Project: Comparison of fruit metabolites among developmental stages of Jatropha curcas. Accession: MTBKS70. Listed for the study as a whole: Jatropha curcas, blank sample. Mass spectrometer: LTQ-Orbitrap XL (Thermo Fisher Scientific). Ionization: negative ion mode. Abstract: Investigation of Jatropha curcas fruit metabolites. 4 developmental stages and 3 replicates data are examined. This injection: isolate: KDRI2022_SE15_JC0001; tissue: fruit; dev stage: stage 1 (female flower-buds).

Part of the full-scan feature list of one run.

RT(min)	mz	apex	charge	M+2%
10.91	207.059	1.0e6	-	-
10.91	349.105	8.4e5	-	-
10.91	440.927	6.1e5	-	-
10.91	438.930	4.6e5	-	-
10.91	1449.790	1.9e5	-	-
10.94	162.953	1.0e6	-	-
10.94	1145.683	4.7e5	-	-
10.94	876.327	2.8e5	-	-
10.94	1321.646	1.4e5	-	-
10.97	1147.690	1.4e5	-	-
11.06	173.009	6.2e5	1	-
11.06	129.019	2.8e5	-	-
11.15	262.056	4.1e5	1	-
11.18	465.098	2.4e5	-	-
11.21	328.044	2.0e5	-	-
11.27	219.965	4.4e5	-	-
11.29	875.324	7.5e5	-	-
11.32	304.112	1.9e5	-	-
11.38	204.087	2.7e5	-	-
11.41	187.024	4.2e5	-	-
11.41	653.031	4.2e5	1	-
11.41	698.089	4.1e5	1	-
11.44	326.514	2.4e5	-	-
11.47	131.035	5.1e5	-	-
11.50	130.051	1.8e5	-	-
11.53	221.030	4.3e5	-	-
11.53	164.950	1.4e5	-	-
11.59	262.056	7.2e5	1	-
11.59	465.098	3.0e5	1	-
11.65	205.035	1.3e6	1	-
11.65	188.056	7.7e5	1	-
11.65	523.107	7.1e5	1	32
11.65	432.125	6.6e5	-	-
11.65	389.119	6.6e5	1	-
11.65	487.130	6.3e5	1	-
11.65	145.050	6.1e5	-	-
11.65	111.020	5.7e5	-	-
11.65	333.057	5.5e5	-	-
11.65	306.057	4.8e5	-	-
11.65	200.056	4.3e5	-	-
11.65	533.136	3.8e5	1	-
11.65	341.029	3.0e5	-	-
11.65	110.025	2.8e5	-	-
11.65	467.024	2.0e5	-	-
11.65	377.083	1.9e5	-	-
11.65	539.171	1.8e5	-	-
11.65	567.166	1.5e5	-	-
11.65	341.038	1.4e5	-	-
11.65	357.054	1.4e5	-	-
11.67	391.098	7.1e5	1	-
11.70	430.109	2.6e5	-	-
11.70	421.145	2.0e5	-	-
11.73	765.228	8.8e5	1	-
11.73	177.077	3.7e5	-	-
11.73	361.040	2.6e5	1	-
11.76	265.092	5.8e5	-	-
11.76	383.114	4.1e5	-	-
11.76	737.233	3.6e5	1	-
11.79	189.040	2.4e5	-	-
11.82	297.082	1.9e5	-	-
11.85	466.127	1.3e6	1	4
11.85	295.103	4.0e5	-	-
11.85	947.344	2.8e5	1	15
11.85	427.062	2.5e5	1	-
11.85	235.045	2.4e5	-	-
11.85	273.001	1.6e5	-	-
11.85	731.413	1.6e5	1	-
11.85	578.171	1.4e5	-	-
11.88	301.019	6.7e5	-	-
11.88	344.039	3.2e5	-	-
11.88	336.988	3.2e5	1	55
11.91	139.003	1.1e6	1	-
11.91	532.101	1.1e6	1	-
11.91	111.009	4.9e5	-	-
11.91	1013.318	2.0e5	1	-
11.94	142.051	7.9e5	-	-
11.94	370.041	3.8e5	-	-
11.94	325.113	3.5e5	1	-
11.94	186.040	3.1e5	-	-
11.94	402.962	2.3e5	1	61
11.94	363.056	1.5e5	-	-
12.00	221.030	5.4e5	-	-
12.02	346.055	1.1e6	1	-
12.02	245.114	1.8e5	-	-
12.05	685.181	6.3e5	-	-
12.05	361.040	3.1e5	-	-
12.05	260.023	1.7e5	-	-
12.08	513.144	8.7e5	1	-
12.08	180.066	3.3e5	-	-
12.08	982.281	2.1e5	2	-
12.11	172.061	1.4e5	-	-
12.14	506.150	4.9e5	1	-
12.14	450.070	3.8e5	1	-
12.14	779.244	1.9e5	1	-
12.14	430.098	1.8e5	1	-
12.14	366.994	1.4e5	-	-
12.17	139.003	5.1e5	-	-
12.17	358.077	3.6e5	1	-
12.17	345.046	2.4e5	-	-
12.17	299.004	2.1e5	-	-
12.17	576.155	1.6e5	-	-
12.20	203.019	7.4e5	-	-
12.20	290.087	5.6e5	-	-
12.20	349.161	5.5e5	1	-
12.20	523.185	5.0e5	1	-
12.20	394.046	1.9e5	-	-
12.20	396.043	1.4e5	-	-
12.23	336.129	1.0e6	1	-
12.23	204.087	3.7e5	1	-
12.23	128.072	2.1e5	-	-
12.23	234.098	2.0e5	-	-
12.23	686.185	1.9e5	1	-
12.23	417.150	1.6e5	-	-
12.26	1209.346	1.8e5	2	-
12.26	130.051	1.6e5	-	-
12.29	323.098	1.1e6	1	-
12.29	510.154	1.1e6	1	-
12.29	101.024	8.0e5	1	-
12.29	277.056	5.2e5	1	-
12.29	295.103	3.3e5	-	-
12.29	381.014	3.2e5	-	-
12.29	383.011	2.2e5	1	-
12.29	249.061	1.8e5	-	-
12.29	645.186	1.8e5	-	-
12.32	161.009	1.1e6	1	-
12.32	241.038	4.1e5	-	-
12.32	143.035	3.5e5	-	-
12.35	647.202	8.7e5	-	-
12.35	334.972	7.2e5	1	58
12.35	969.291	2.4e5	1	-
12.35	945.329	2.3e5	1	-
12.38	428.141	5.0e5	1	-
12.38	295.066	1.9e5	-	-
12.38	400.146	1.6e5	-	-
12.41	242.066	8.8e5	1	-
12.41	134.047	7.8e5	-	-
12.41	486.057	7.6e5	1	68
12.41	218.067	2.9e5	-	-
12.41	266.089	2.7e5	-	-
12.41	329.084	2.0e5	-	-
12.41	356.084	1.7e5	-	-
12.41	606.225	1.5e5	-	-
12.44	648.205	2.2e5	-	-
12.44	287.090	1.9e5	-	-
12.47	205.035	4.2e5	-	-
12.47	205.071	2.3e5	-	-
12.47	600.222	1.5e5	-	-
12.50	339.129	1.3e6	1	-
12.50	351.140	3.4e5	1	-
12.50	395.110	1.9e5	-	-
12.50	237.007	1.8e5	-	-
12.50	573.627	1.5e5	2	-
12.52	515.066	3.0e5	1	-
12.52	233.066	1.6e5	-	-
12.52	145.050	1.5e5	-	-
12.55	202.072	4.3e5	-	-
12.55	189.088	3.6e5	-	-
12.55	222.040	3.5e5	-	-
12.55	671.202	3.1e5	1	-
12.55	457.155	2.1e5	-	-
12.55	658.227	1.6e5	-	-
12.58	521.161	4.0e5	1	-
12.61	462.065	8.2e5	1	-
12.61	554.113	4.7e5	1	-
12.64	794.139	4.6e5	1	-
12.64	523.093	2.3e5	1	-
12.66	534.145	5.6e5	1	-
12.66	663.112	2.4e5	-	-
12.66	973.265	1.8e5	1	-
12.66	682.181	1.7e5	-	-
12.66	776.209	1.5e5	1	-
12.69	650.134	3.9e5	1	24
12.69	151.003	2.6e5	-	-
12.69	429.033	2.2e5	1	-
12.69	271.045	2.2e5	-	-
12.69	631.192	2.1e5	1	-
12.69	611.180	2.0e5	-	-
12.69	599.147	2.0e5	-	-
12.69	267.073	1.7e5	-	-
12.69	318.061	1.4e5	-	-
12.72	394.062	5.0e5	1	-
12.72	169.014	4.7e5	1	-
12.72	897.248	4.0e5	1	-
12.72	465.087	3.8e5	1	-
12.72	1278.306	2.6e5	1	29
12.72	663.166	1.7e5	-	-
12.72	331.079	1.7e5	-	-
12.74	699.116	8.2e5	1	27
12.74	421.061	6.7e5	1	-
12.74	1012.249	2.9e5	1	17
12.74	147.030	2.1e5	-	-
12.74	377.072	1.6e5	-	-
12.74	1327.287	1.6e5	1	-
12.74	701.096	1.4e5	-	-
12.77	537.145	4.7e5	1	-
12.77	1161.392	1.7e5	1	-
12.77	555.029	1.5e5	1	-
12.80	636.134	7.4e5	1	-
12.80	537.108	5.2e5	1	-
12.80	205.071	4.5e5	-	-
